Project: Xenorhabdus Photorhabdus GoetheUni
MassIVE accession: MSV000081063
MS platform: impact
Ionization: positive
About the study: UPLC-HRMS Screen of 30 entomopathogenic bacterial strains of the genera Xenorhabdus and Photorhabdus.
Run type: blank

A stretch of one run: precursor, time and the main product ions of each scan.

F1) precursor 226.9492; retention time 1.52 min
masses: [158.965, 108.986, 100.073, 139.071, 224.227, 98.939, 119.047, 128.068, 152.106, 111.987, 145.083, 140.141, 224.160, 171.101, 96.870, 176.974, 96.023]
heights: [999, 132, 117, 106, 68, 63, 61, 60, 60, 51, 51, 50, 46, 45, 41, 33, 30]

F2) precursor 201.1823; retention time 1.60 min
masses: [97.967, 100.930, 100.968, 118.941, 141.957, 113.962, 95.972, 128.936, 98.967, 103.073, 118.976, 99.065, 105.033, 97.061, 144.078, 197.207, 144.956, 95.083, 159.970, 145.064, 168.918, 170.117]
heights: [999, 165, 131, 105, 102, 98, 83, 77, 64, 64, 62, 55, 53, 52, 52, 49, 47, 44, 44, 42, 41, 41]

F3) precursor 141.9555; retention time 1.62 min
masses: [115.052, 117.055, 118.063, 117.071, 114.035, 126.037, 112.085, 98.954, 112.019, 134.059, 120.044, 102.047, 97.966, 116.059, 128.065, 108.951, 113.041, 116.949]
heights: [999, 802, 553, 372, 330, 313, 303, 202, 202, 197, 191, 175, 159, 149, 149, 128, 74, 58]

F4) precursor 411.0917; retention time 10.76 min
masses: [411.095, 223.062, 225.059, 208.035, 282.052, 226.042, 281.045, 224.064, 151.039, 209.028, 149.044, 158.967, 150.049, 299.065, 107.967, 283.043, 227.041, 371.161, 207.032, 148.989, 243.837, 297.081]
heights: [999, 104, 82, 80, 75, 75, 70, 66, 62, 62, 61, 52, 48, 45, 41, 41, 38, 32, 31, 30, 29, 29]

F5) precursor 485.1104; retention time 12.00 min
masses: [485.112, 133.085, 283.174, 177.112, 223.064, 282.054, 224.064, 281.053, 300.064, 225.060, 207.033, 283.048, 284.179, 226.043, 149.043, 208.031, 209.026, 158.963, 129.987, 301.063, 441.297, 226.061]
heights: [999, 191, 151, 66, 62, 51, 49, 47, 43, 42, 40, 33, 32, 29, 23, 21, 20, 19, 18, 18, 18, 17]

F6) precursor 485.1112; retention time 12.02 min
masses: [485.113, 283.176, 133.084, 225.060, 223.064, 283.052, 177.112, 284.181, 282.053, 224.063, 209.030, 281.051, 225.043, 357.072, 208.034, 134.089, 300.064, 299.079, 372.101, 207.034, 299.063, 150.043]
heights: [999, 195, 92, 49, 42, 42, 38, 38, 34, 31, 29, 25, 23, 21, 21, 19, 17, 16, 15, 15, 14, 13]

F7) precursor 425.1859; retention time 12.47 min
masses: [301.142, 425.184, 107.963, 105.069, 141.113, 129.987, 220.942, 184.890, 312.851, 311.294, 123.941, 224.102, 302.143, 205.049, 244.840, 97.098, 135.005, 211.078, 212.026, 203.145, 144.926, 158.963]
heights: [999, 497, 457, 446, 446, 367, 361, 344, 333, 310, 243, 243, 237, 231, 226, 220, 220, 220, 220, 215, 209, 209]

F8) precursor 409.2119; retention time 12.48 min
masses: [409.213, 105.068, 107.966, 184.888, 282.191, 203.142, 283.180, 106.070, 133.085, 107.084, 195.122, 223.103, 206.153, 226.996, 405.211, 256.126, 226.128, 407.225, 204.960, 236.998, 269.866, 100.112]
heights: [999, 292, 154, 82, 77, 62, 62, 61, 51, 49, 47, 44, 40, 40, 40, 39, 37, 35, 34, 34, 34, 33]

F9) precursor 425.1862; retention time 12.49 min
masses: [425.191, 133.085, 299.109, 184.887, 288.919, 107.968, 220.933, 107.069, 205.062, 287.858, 135.018, 158.963, 390.690, 301.141, 354.052, 103.039, 118.944, 297.193, 95.082, 270.959, 311.841, 355.161]
heights: [999, 233, 177, 158, 155, 152, 152, 146, 140, 136, 133, 133, 133, 130, 124, 121, 121, 121, 118, 118, 118, 118]

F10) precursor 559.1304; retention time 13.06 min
masses: [559.131, 357.067, 223.064, 356.070, 355.070, 224.064, 282.053, 373.101, 283.049, 266.998, 281.051, 225.062, 372.101, 207.032, 268.002, 268.997, 371.101, 358.068, 299.076, 208.033, 300.060, 226.043]
heights: [999, 105, 98, 89, 69, 65, 51, 49, 48, 45, 44, 44, 42, 36, 32, 31, 26, 25, 24, 24, 24, 23]

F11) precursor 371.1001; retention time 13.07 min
masses: [267.000, 285.006, 355.068, 281.051, 369.298, 268.000, 158.964, 299.062, 268.981, 184.891, 250.970, 282.054, 283.049, 149.047, 151.019, 287.006, 133.010, 238.907, 269.980, 300.059, 274.345, 150.039]
heights: [999, 345, 339, 303, 221, 185, 172, 149, 131, 122, 102, 99, 94, 89, 88, 84, 83, 83, 79, 79, 78, 76]

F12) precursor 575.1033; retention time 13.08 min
masses: [575.105, 226.951, 306.894, 158.962, 133.085, 441.300, 107.965, 157.083, 135.004, 305.883, 301.208, 130.988, 219.923, 312.302, 243.939, 337.854, 134.084, 217.083, 371.238, 255.934, 216.923, 353.754]
heights: [999, 379, 318, 171, 164, 140, 134, 122, 82, 82, 75, 71, 68, 66, 65, 65, 63, 63, 59, 58, 56, 56]

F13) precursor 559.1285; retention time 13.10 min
masses: [559.131, 223.063, 357.067, 356.070, 355.070, 224.065, 225.062, 373.100, 358.069, 267.999, 372.103, 282.051, 281.051, 283.049, 225.045, 300.061, 371.103, 266.998, 299.062, 226.951, 209.029, 268.996]
heights: [999, 85, 73, 70, 67, 56, 37, 36, 35, 34, 32, 32, 29, 28, 27, 25, 24, 23, 22, 21, 18, 17]

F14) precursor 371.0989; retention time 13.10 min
masses: [267.000, 281.055, 267.993, 369.295, 285.010, 96.922, 238.910, 133.013, 355.070, 285.082, 356.068, 286.011, 157.083, 265.018, 250.966, 257.272, 268.999, 209.212, 302.073, 227.096, 352.922, 149.044]
heights: [999, 544, 326, 326, 313, 309, 302, 262, 262, 238, 231, 228, 217, 204, 187, 177, 177, 150, 139, 136, 136, 122]

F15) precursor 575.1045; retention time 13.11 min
masses: [226.952, 575.107, 157.084, 306.893, 158.965, 129.987, 107.964, 205.104, 133.086, 243.939, 232.058, 158.088, 260.890, 238.910, 371.167, 344.824, 170.077, 216.923, 245.226, 132.987, 197.977, 288.921]
heights: [999, 920, 485, 440, 427, 255, 236, 194, 182, 180, 177, 168, 166, 163, 149, 143, 138, 138, 135, 126, 123, 123]

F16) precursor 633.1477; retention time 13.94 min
masses: [633.150, 226.952, 356.070, 355.069, 357.067, 372.104, 158.964, 223.063, 362.927, 282.052, 371.102, 281.050, 373.099, 224.064, 266.999, 299.061, 301.062, 285.009, 207.032, 283.048, 297.084, 225.060]
heights: [999, 481, 206, 189, 181, 154, 152, 148, 87, 80, 78, 77, 77, 75, 71, 59, 56, 54, 53, 50, 48, 47]

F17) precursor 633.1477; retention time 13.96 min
masses: [633.150, 226.951, 355.070, 356.071, 223.063, 357.067, 372.102, 371.101, 281.051, 224.064, 373.098, 158.964, 282.051, 225.061, 266.999, 299.063, 358.068, 285.009, 283.049, 431.086, 225.045, 207.031]
heights: [999, 239, 213, 188, 175, 150, 122, 95, 87, 83, 74, 73, 71, 65, 62, 56, 56, 44, 41, 40, 39, 39]

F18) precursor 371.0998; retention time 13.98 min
masses: [267.000, 369.299, 367.211, 129.984, 285.010, 268.999, 198.076, 158.966, 255.084, 251.128, 369.256, 299.061, 150.042, 273.180, 286.013, 312.294, 189.148, 96.921, 281.050, 368.417, 145.120, 229.021]
heights: [999, 376, 280, 273, 248, 241, 237, 205, 202, 184, 184, 181, 170, 170, 170, 159, 156, 152, 152, 152, 149, 149]

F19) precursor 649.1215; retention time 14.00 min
masses: [226.952, 649.124, 647.558, 158.963, 243.941, 306.893, 242.928, 106.949, 107.966, 311.008, 362.926, 184.888, 311.925, 262.904, 379.923, 174.942, 238.907, 265.963, 133.089, 252.874, 227.955, 378.896]
heights: [999, 935, 550, 425, 165, 131, 99, 98, 90, 81, 75, 70, 68, 67, 61, 57, 53, 53, 48, 43, 42, 41]

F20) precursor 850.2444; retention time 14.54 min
masses: [355.070, 371.101, 356.070, 281.051, 223.063, 429.088, 445.119, 341.019, 372.101, 357.068, 299.062, 297.082, 226.952, 373.098, 359.028, 266.998, 430.090, 446.121, 149.043, 282.051, 158.964, 285.009]
heights: [999, 683, 332, 330, 301, 263, 235, 230, 211, 196, 151, 138, 134, 132, 131, 126, 109, 109, 95, 91, 91, 81]

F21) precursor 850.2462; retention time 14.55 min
masses: [355.070, 371.101, 223.064, 356.070, 281.051, 341.018, 429.089, 445.120, 372.101, 357.068, 299.062, 297.082, 266.998, 226.951, 373.099, 285.009, 359.029, 430.089, 446.122, 147.064, 282.051, 158.964]
heights: [999, 643, 309, 300, 293, 229, 215, 209, 191, 190, 182, 163, 141, 132, 120, 110, 106, 95, 90, 82, 71, 67]

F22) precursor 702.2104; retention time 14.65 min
masses: [355.070, 223.063, 371.101, 281.051, 356.071, 341.017, 429.089, 266.999, 226.952, 299.063, 297.082, 357.068, 445.120, 372.102, 359.029, 149.044, 285.009, 207.032, 342.018, 373.098, 147.064, 225.042]
heights: [999, 506, 471, 425, 330, 310, 279, 276, 246, 223, 185, 182, 155, 155, 132, 124, 120, 113, 110, 110, 104, 101]

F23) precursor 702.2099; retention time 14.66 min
masses: [355.070, 371.101, 223.064, 281.051, 356.071, 429.089, 341.017, 266.999, 299.062, 357.068, 372.102, 297.083, 359.029, 445.120, 285.010, 149.044, 207.032, 282.052, 224.064, 373.099, 430.089, 342.018]
heights: [999, 601, 552, 414, 311, 298, 286, 237, 233, 206, 197, 172, 166, 165, 136, 128, 120, 117, 113, 110, 108, 98]

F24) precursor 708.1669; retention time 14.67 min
masses: [708.170, 357.068, 355.070, 356.071, 223.064, 373.100, 281.051, 431.086, 371.102, 225.062, 343.015, 358.068, 266.999, 372.102, 224.064, 299.063, 283.049, 341.018, 282.052, 342.019, 374.099, 447.118]
heights: [999, 581, 396, 353, 329, 315, 223, 216, 186, 178, 166, 156, 146, 138, 134, 134, 127, 123, 119, 112, 110, 109]

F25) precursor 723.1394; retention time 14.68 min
masses: [723.144, 226.951, 591.495, 721.596, 685.436, 686.436, 158.965, 243.942, 362.926, 592.498, 265.960, 721.515, 242.928, 129.985, 453.361, 311.291, 283.261, 379.917, 388.858, 527.413, 106.949, 191.029]
heights: [999, 237, 225, 184, 168, 78, 67, 64, 59, 57, 48, 44, 38, 36, 36, 29, 27, 27, 24, 24, 23, 23]

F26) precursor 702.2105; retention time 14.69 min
masses: [355.070, 371.101, 223.064, 281.051, 429.089, 356.071, 341.018, 445.120, 297.083, 372.102, 357.069, 299.062, 266.999, 359.029, 430.089, 373.099, 285.010, 224.064, 342.019, 446.121, 282.052, 431.087]
heights: [999, 643, 554, 373, 325, 302, 280, 222, 221, 213, 209, 196, 193, 172, 139, 131, 107, 107, 91, 87, 84, 79]

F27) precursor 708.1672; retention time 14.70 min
masses: [708.171, 357.068, 355.070, 356.071, 223.064, 373.100, 372.102, 371.102, 225.061, 431.087, 358.069, 343.017, 266.999, 281.052, 283.049, 341.018, 224.064, 374.100, 268.997, 447.119, 430.090, 147.064]
heights: [999, 633, 452, 431, 385, 378, 250, 232, 212, 199, 194, 193, 170, 163, 154, 148, 144, 142, 134, 115, 106, 103]

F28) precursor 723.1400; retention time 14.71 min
masses: [723.143, 226.950, 685.436, 591.498, 721.592, 686.437, 243.939, 265.962, 592.497, 158.964, 721.493, 242.925, 157.084, 311.925, 447.907, 719.538, 378.900, 430.917, 401.941, 651.573, 362.925, 515.892]
heights: [999, 660, 645, 620, 384, 373, 162, 152, 151, 144, 125, 121, 105, 99, 92, 74, 73, 73, 69, 69, 63, 63]

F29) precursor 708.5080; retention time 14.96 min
masses: [663.454, 607.391, 551.328, 495.266, 664.455, 608.395, 552.331, 439.203, 496.270, 708.508, 665.458, 226.952, 609.396, 440.207, 383.139, 553.336, 497.272, 704.407, 311.295, 161.081, 205.107, 312.298]
heights: [999, 872, 823, 745, 471, 331, 288, 275, 268, 140, 134, 125, 96, 72, 42, 40, 39, 34, 30, 26, 26, 24]

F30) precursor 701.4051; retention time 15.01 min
masses: [701.409, 226.951, 362.925, 430.915, 158.964, 294.938, 311.293, 227.957, 133.085, 503.305, 495.265, 363.932, 564.457, 432.917, 498.899, 663.458, 439.198, 371.103, 664.456, 566.884, 355.067, 109.100]
heights: [999, 890, 348, 169, 156, 56, 38, 36, 32, 31, 30, 28, 27, 26, 25, 21, 21, 19, 19, 17, 17, 15]
